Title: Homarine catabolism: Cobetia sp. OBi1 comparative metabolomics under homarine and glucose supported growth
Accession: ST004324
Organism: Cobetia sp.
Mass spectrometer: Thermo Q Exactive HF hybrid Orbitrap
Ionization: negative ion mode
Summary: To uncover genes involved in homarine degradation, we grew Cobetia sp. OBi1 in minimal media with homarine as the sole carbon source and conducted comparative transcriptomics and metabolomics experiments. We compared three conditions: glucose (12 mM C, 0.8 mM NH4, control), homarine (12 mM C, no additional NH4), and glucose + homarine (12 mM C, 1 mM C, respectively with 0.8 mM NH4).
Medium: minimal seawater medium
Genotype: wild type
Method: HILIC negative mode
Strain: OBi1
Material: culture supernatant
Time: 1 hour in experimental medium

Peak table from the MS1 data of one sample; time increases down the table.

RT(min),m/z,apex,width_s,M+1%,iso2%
15.01,96.969,6.6e4,47,-,-
15.01,162.893,5.2e4,18,-,-
15.05,99.008,5.2e4,9,-,-
15.07,214.081,3.0e5,38,-,-
15.07,212.132,6.4e4,5,-,-
15.07,82.960,6.3e4,38,-,-
15.09,117.018,1.1e5,21,-,-
15.10,164.082,6.6e4,14,-,-
15.10,72.992,5.3e4,21,-,-
15.13,61.036,7.1e4,32,-,-
15.16,198.954,1.7e5,86,-,-
15.16,164.983,5.8e4,24,-,-
15.18,92.032,5.2e4,13,-,-
15.20,158.047,7.8e4,8,-,-
15.20,217.977,6.8e4,12,-,-
15.20,200.058,6.0e4,7,-,-
15.20,158.072,5.7e4,13,-,-
15.21,165.078,9.0e4,13,-,-
15.21,107.037,5.9e4,7,-,-
15.23,197.958,5.2e4,30,-,-
15.24,66.009,2.7e5,11,-,-
15.24,94.004,7.6e4,10,-,-
15.24,142.040,5.9e4,7,-,-
15.24,241.085,5.5e4,7,-,-
15.26,212.018,6.5e4,12,-,-
15.27,202.073,1.4e5,9,-,-
15.27,150.030,8.2e4,8,-,-
15.27,225.090,7.2e4,9,-,-
15.27,174.067,6.3e4,8,-,-
15.27,178.062,6.0e4,7,-,-
15.27,392.865,5.7e4,21,-,-
15.29,121.051,4.2e5,9,-,-
15.29,131.036,4.0e5,9,-,-
15.29,118.040,3.6e5,10,-,-
15.29,159.067,3.3e5,8,-,-
15.29,186.078,2.6e5,9,-,-
15.29,65.997,2.2e5,13,-,-
15.29,149.046,1.7e5,8,-,-
15.29,172.062,1.6e5,8,-,-
15.29,187.062,1.6e5,8,-,-
15.29,160.051,1.4e5,9,-,-
15.29,173.047,1.3e5,9,-,-
15.29,201.078,1.1e5,10,-,-
15.29,164.082,9.3e4,8,-,-
15.29,191.094,9.0e4,10,-,-
15.29,204.089,7.2e4,27,-,-
15.29,205.073,6.5e4,6,-,-
15.29,196.063,6.1e4,18,-,-
15.29,104.024,5.8e4,10,-,-
15.29,230.105,5.7e4,8,-,-
15.31,156.056,6.8e4,5,-,-
15.32,320.897,6.4e4,27,-,-
15.32,257.925,5.3e4,12,-,-
15.35,76.990,5.4e4,22,-,-
15.45,118.941,1.4e5,9,-,-
15.45,121.044,7.4e4,15,-,-
15.46,249.971,7.8e4,86,-,-
15.49,61.998,1.6e5,5,-,-
15.49,76.003,1.2e5,5,-,-
15.49,186.933,6.7e4,37,-,-
15.53,61.002,1.9e5,5,-,-
15.54,122.035,4.2e5,9,-,-
15.54,90.009,3.2e5,6,-,-
15.54,144.056,2.1e5,8,-,-
15.54,119.024,1.9e5,8,-,-
15.54,93.008,1.7e5,9,-,-
15.54,228.089,1.1e5,9,-,-
15.54,142.040,9.9e4,13,-,-
15.54,191.057,9.3e4,6,-,-
15.54,178.062,9.2e4,28,-,-
15.54,108.039,8.9e4,29,-,-
15.54,191.094,8.9e4,8,-,-
15.54,162.078,8.6e4,7,-,-
15.54,193.073,8.6e4,20,-,-
15.54,200.058,8.2e4,28,-,-
15.54,155.036,8.0e4,9,-,-
15.54,164.083,7.9e4,9,-,-
15.54,107.037,7.9e4,13,-,-
15.54,211.074,6.2e4,9,-,-
15.54,176.058,5.8e4,7,-,-
15.56,159.011,6.7e4,48,-,-
15.57,61.017,9.0e4,8,-,-
15.57,96.984,7.0e4,58,-,-
15.61,87.008,1.9e5,81,-,-
15.61,235.122,5.5e4,9,-,-
15.62,61.009,1.4e5,16,-,-
15.62,227.202,6.0e4,26,-,-
15.62,392.865,5.6e4,7,-,-
15.65,71.013,8.4e4,128,-,-
15.67,85.040,6.6e4,41,-,-
15.70,179.057,9.2e4,18,-,-
15.70,174.078,8.5e4,28,-,-
15.70,151.051,8.0e4,9,-,-
15.70,196.063,7.6e4,12,-,-
15.70,255.100,6.4e4,13,-,-
15.70,169.051,6.4e4,11,-,-
15.70,158.072,5.8e4,36,-,-
15.70,155.036,5.6e4,10,-,-
15.70,131.993,5.4e4,7,-,-
15.70,243.100,5.3e4,18,-,-
15.72,66.009,4.0e5,5,-,-
15.72,107.024,3.1e5,21,-,-
15.72,175.062,3.0e5,17,-,-
15.72,65.997,2.7e5,5,-,-
15.72,138.067,2.3e5,17,-,-
15.72,113.035,1.9e5,22,-,-
15.72,116.025,1.7e5,8,-,-
15.72,173.047,1.5e5,21,-,-
15.72,94.004,1.3e5,4,-,-
15.72,110.043,1.2e5,15,-,-
15.72,104.024,9.1e4,15,-,-
15.72,211.074,7.7e4,8,-,-
15.72,154.062,7.7e4,15,-,-
15.72,205.073,7.2e4,29,-,-
15.72,107.037,6.5e4,17,-,-
15.72,147.031,6.2e4,10,-,-
15.72,159.030,5.6e4,17,-,-
15.72,180.078,5.4e4,25,-,-
15.73,133.051,3.9e5,16,-,-
15.73,93.008,3.1e5,5,-,-
15.73,90.009,3.1e5,7,-,-
15.73,186.078,2.8e5,20,-,-
15.73,121.040,2.3e5,14,-,-
15.73,108.019,2.3e5,16,-,-
15.73,144.056,2.2e5,15,-,-
15.73,161.046,2.0e5,6,-,-
15.73,172.062,1.8e5,19,-,-
15.73,210.079,1.4e5,16,-,-
15.73,191.057,1.2e5,8,-,-
15.73,119.061,1.1e5,13,-,-
15.73,176.046,7.8e4,12,-,-
15.73,143.036,7.7e4,9,-,-
15.73,119.035,6.5e4,10,-,-
15.73,230.105,6.4e4,10,-,-
15.73,103.039,5.5e4,10,-,-
15.73,149.054,5.2e4,4,-,-
15.75,157.086,5.1e4,10,-,-
15.76,141.001,1.7e5,11,-,-
15.76,115.029,6.9e4,10,-,-
15.76,239.088,5.9e4,37,-,-
15.76,135.019,5.4e4,8,-,-
15.78,336.899,5.2e4,15,-,-
15.80,115.014,7.2e4,29,-,-
15.81,69.008,1.8e5,10,-,-
15.84,61.036,8.0e4,10,-,-
15.88,152.046,1.5e5,10,-,-
15.88,134.072,1.4e5,22,-,-
15.88,132.020,7.6e4,11,-,-
15.88,115.003,7.1e4,24,-,-
15.88,141.066,5.3e4,13,-,-
15.89,150.067,3.7e5,21,-,-
15.89,147.067,2.6e5,18,-,-
15.89,99.019,2.5e5,102,-,-
15.89,76.003,1.3e5,8,-,-
15.89,76.987,1.2e5,5,-,-
15.89,116.034,6.4e4,22,-,-
15.89,237.125,5.9e4,30,-,-
15.91,61.003,1.9e5,5,-,-
15.92,166.957,7.6e4,54,-,-
15.92,206.163,6.0e4,12,-,-
15.92,114.934,5.3e4,20,-,-
15.94,320.897,6.4e4,34,-,-
15.97,90.009,2.8e5,10,-,-
15.97,158.047,1.2e5,9,-,-
15.97,142.040,8.5e4,10,-,-
15.97,241.085,5.6e4,16,-,-
15.99,94.994,6.0e4,27,-,-
16.00,61.017,5.6e4,14,-,-
16.02,176.046,6.4e4,6,-,-
16.03,119.024,1.8e5,9,-,-
16.03,174.067,1.1e5,15,-,-
16.03,149.054,6.0e4,6,-,-
16.05,214.082,2.1e5,12,-,-
16.05,227.563,7.1e4,22,-,-
16.05,188.094,6.7e4,9,-,-
16.05,177.041,5.2e4,11,-,-
16.07,115.014,5.8e4,22,-,-
16.07,199.074,5.8e4,10,-,-
16.08,141.001,1.6e5,18,-,-
16.10,122.035,4.2e5,10,-,-
16.10,137.046,7.3e4,40,-,-
16.10,84.027,6.8e4,10,-,-
16.10,249.971,6.2e4,19,-,-
16.10,165.041,5.6e4,12,-,-
16.10,211.074,5.2e4,14,-,-
16.10,121.044,5.2e4,17,-,-
16.11,165.019,2.9e5,11,-,-
16.11,118.008,2.6e5,99,-,-
16.11,112.985,5.2e4,9,-,-
16.14,156.996,9.7e4,10,-,-
16.19,95.979,2.7e5,237,-,-
16.19,143.071,5.5e4,26,-,-
16.24,262.908,6.7e4,5,-,-
16.27,61.027,5.7e4,7,-,-
16.29,61.017,9.8e4,9,-,-
16.29,138.940,5.6e4,93,-,-
16.30,206.163,5.8e4,41,-,-
16.33,122.035,3.2e5,14,-,-
16.33,210.060,2.7e5,30,-,-
16.33,139.975,5.9e4,8,-,-
16.35,61.115,2.4e5,13,-,-
16.35,141.001,2.1e5,26,-,-
16.35,112.998,1.3e5,101,-,-
16.35,211.281,9.1e4,24,-,-
16.35,99.008,7.4e4,16,-,-
16.35,200.058,7.4e4,26,-,-
16.35,61.036,7.2e4,18,-,-
16.35,176.057,6.6e4,9,-,-
16.35,283.630,6.3e4,60,-,-
16.35,237.125,5.7e4,9,-,-
16.35,215.069,5.7e4,7,-,-
16.37,84.008,2.5e5,236,-,-
16.38,93.034,2.6e5,87,-,-
16.38,109.941,1.9e5,133,-,-
16.38,198.023,6.4e4,13,-,-
16.38,117.045,6.3e4,26,-,-
16.40,214.081,2.8e5,98,-,-
16.40,93.019,9.3e4,25,-,-
16.40,211.074,8.3e4,18,-,-
16.41,101.060,1.7e5,111,-,-
16.41,144.975,7.1e4,74,-,-
16.45,115.003,6.4e4,15,-,-
16.45,149.054,6.2e4,26,-,-
16.46,227.567,5.9e4,5,-,-
16.48,166.062,1.4e5,17,-,-
16.48,159.030,6.3e4,32,-,-
16.48,121.044,6.0e4,12,-,-
16.48,113.023,5.2e4,7,-,-
16.49,108.019,2.7e5,14,-,-
16.49,93.008,2.4e5,15,-,-
16.49,164.046,1.4e5,15,-,-
16.49,133.059,1.4e5,18,-,-
16.49,158.072,8.5e4,30,-,-
16.49,169.051,7.7e4,23,-,-
16.49,188.094,6.3e4,31,-,-
16.49,180.078,6.2e4,5,-,-
16.49,143.036,5.8e4,8,-,-
16.49,217.073,5.4e4,7,-,-
16.51,149.046,2.0e5,25,-,-
16.51,157.011,1.5e5,20,-,-
16.51,137.046,9.6e4,38,-,-
16.51,147.031,8.8e4,17,-,-
16.51,255.100,6.9e4,14,-,-
16.51,212.018,6.5e4,12,-,-
16.52,123.056,4.5e5,37,-,-
16.52,107.043,3.3e5,27,-,-
16.52,65.997,3.1e5,15,-,-
16.52,125.035,2.3e5,15,-,-
16.52,69.008,1.9e5,9,-,-
16.52,98.035,1.2e5,10,-,-
16.52,94.004,1.1e5,14,-,-
16.52,122.967,1.1e5,107,-,-
16.52,135.030,1.1e5,9,-,-
16.52,165.078,1.0e5,25,-,-
16.52,154.062,7.6e4,19,-,-
16.52,95.060,6.4e4,22,-,-
16.52,132.020,6.4e4,11,-,-
16.52,135.019,6.3e4,31,-,-
16.52,392.865,5.6e4,16,-,-
16.52,126.030,5.4e4,8,-,-
16.52,97.003,5.3e4,10,-,-
16.54,185.011,5.6e4,30,-,-
16.56,293.177,7.0e4,42,-,-
16.56,220.936,6.4e4,9,-,-
16.57,177.041,7.0e4,9,-,-
16.57,262.908,6.1e4,5,-,-
16.57,215.094,6.0e4,9,-,-
16.59,354.880,5.8e4,14,-,-
16.60,61.009,1.2e5,72,-,-
16.60,115.014,9.3e4,8,-,-
16.60,165.041,7.1e4,21,-,-
16.60,116.034,6.8e4,4,-,-
16.60,113.024,5.2e4,24,-,-
16.62,81.045,4.3e5,43,-,-
16.62,138.067,2.7e5,15,-,-
16.62,116.025,2.1e5,19,-,-
16.62,76.987,1.5e5,5,-,-
16.62,92.033,7.1e4,10,-,-
16.62,117.020,5.8e4,6,-,-
16.62,122.072,5.2e4,12,-,-
16.65,90.009,2.6e5,6,-,-
16.65,89.014,1.3e5,7,-,-
16.65,183.067,1.2e5,9,-,-
16.65,196.063,9.1e4,24,-,-
16.65,142.040,8.1e4,19,-,-
16.65,115.029,7.2e4,19,-,-
16.65,151.062,7.1e4,24,-,-
16.65,117.045,7.0e4,15,-,-
16.67,242.105,6.5e4,12,-,-
16.68,96.984,5.5e4,25,-,-
16.73,152.035,1.0e5,52,-,-
16.75,205.073,9.9e4,25,-,-
16.75,203.057,9.1e4,6,-,-
16.75,162.030,6.3e4,6,-,-
16.75,226.074,6.1e4,8,-,-
16.75,239.105,5.9e4,22,-,-
16.75,176.058,5.4e4,9,-,-
16.76,201.078,1.2e5,23,-,-
16.76,185.083,1.1e5,10,-,-
16.76,203.094,9.3e4,33,-,-
16.76,237.125,8.5e4,50,-,-
16.76,209.009,6.6e4,13,-,-
16.78,189.078,2.8e5,32,-,-
16.78,173.083,2.3e5,10,-,-
16.78,144.056,1.9e5,8,-,-
16.78,228.070,1.7e5,164,-,-
16.78,76.987,1.4e5,7,-,-
16.78,160.062,1.2e5,11,-,-
16.78,179.057,1.1e5,19,-,-
16.78,232.084,8.6e4,15,-,-
16.78,243.100,7.7e4,27,-,-
16.78,230.105,7.6e4,16,-,-
16.78,199.062,7.6e4,5,-,-
16.78,211.074,7.2e4,14,-,-
16.78,127.014,6.5e4,14,-,-
16.78,115.029,5.8e4,6,-,-
16.78,149.035,5.7e4,14,-,-
16.78,153.030,5.7e4,14,-,-
16.78,93.019,5.5e4,14,-,-
16.78,229.085,5.2e4,6,-,-
16.78,220.936,5.2e4,16,-,-
16.80,143.036,6.5e4,5,-,-
16.80,328.880,5.3e4,8,-,-
16.83,146.055,9.9e4,12,-,-
16.83,76.990,5.7e4,20,-,-
16.83,94.040,5.4e4,42,-,-
16.84,61.027,7.8e4,33,-,-
16.84,212.018,5.9e4,14,-,-
16.86,196.976,1.6e5,13,-,-
16.86,138.940,6.0e4,55,-,-
16.86,206.163,5.9e4,50,-,-
16.87,112.985,5.7e4,16,-,-
16.91,61.001,2.8e5,5,-,-
16.91,103.039,5.4e4,14,-,-
16.91,336.869,5.2e4,12,-,-
16.92,214.082,2.4e5,17,-,-
16.92,168.961,5.1e4,19,-,-
16.94,157.011,1.3e5,28,-,-
16.94,85.040,6.9e4,16,-,-
16.96,138.030,1.4e5,8,-,-
16.96,151.062,8.6e4,14,-,-
16.97,99.008,7.2e4,29,-,-
16.97,95.060,6.1e4,12,-,-
16.99,293.177,6.3e4,9,-,-
17.03,61.017,1.0e5,13,-,-
17.08,93.034,2.3e5,16,-,-
17.08,139.937,1.4e5,233,-,-
17.08,159.011,6.8e4,52,-,-
17.08,149.054,6.4e4,15,-,-
17.10,129.030,1.4e5,78,-,-
17.10,84.027,7.5e4,25,-,-
17.10,102.055,7.0e4,46,-,-
17.10,61.009,6.5e4,8,-,-
17.10,135.019,5.5e4,21,-,-
17.10,203.058,5.1e4,17,-,-
17.11,239.088,5.5e4,13,-,-
17.11,93.018,5.2e4,26,-,-
17.13,90.009,3.9e5,11,-,-
17.13,172.062,2.7e5,11,-,-
17.13,216.089,2.1e5,9,-,-
17.13,166.062,1.5e5,14,-,-
17.13,185.083,1.4e5,12,-,-
17.13,196.063,1.3e5,17,-,-
17.13,210.079,1.2e5,11,-,-
17.13,119.061,1.2e5,26,-,-
17.13,98.035,1.0e5,9,-,-
17.13,159.030,8.3e4,13,-,-
17.13,255.100,7.4e4,29,-,-
17.13,180.078,7.4e4,21,-,-
17.13,117.045,7.1e4,63,-,-
17.13,172.051,7.1e4,19,-,-
17.13,199.074,7.0e4,18,-,-
17.13,181.073,5.2e4,8,-,-
17.15,109.941,2.4e5,126,-,-
17.15,224.931,8.0e4,92,-,-
17.16,108.019,3.2e5,11,-,-
17.16,177.078,2.6e5,12,-,-
17.16,76.003,1.8e5,10,-,-
17.16,94.004,1.3e5,27,-,-
17.16,104.024,1.3e5,12,-,-
17.16,135.067,9.7e4,35,-,-
17.16,143.036,8.0e4,10,-,-
17.16,127.014,6.0e4,18,-,-
17.16,185.046,5.7e4,9,-,-
17.18,186.078,3.4e5,12,-,-
17.18,184.063,1.4e5,11,-,-
17.18,243.100,8.9e4,20,-,-
17.18,215.069,6.4e4,13,-,-
17.18,93.020,6.3e4,16,-,-
17.19,95.024,3.7e5,49,-,-
17.19,74.993,2.6e5,176,-,-
17.19,173.047,2.2e5,11,-,-
17.19,146.072,2.2e5,11,-,-
17.19,198.079,2.2e5,11,-,-
17.19,190.073,2.1e5,11,-,-
17.19,201.078,1.7e5,14,-,-
17.19,158.047,1.3e5,29,-,-
17.19,203.094,1.2e5,16,-,-
17.19,156.056,1.1e5,16,-,-
17.19,205.073,1.1e5,21,-,-
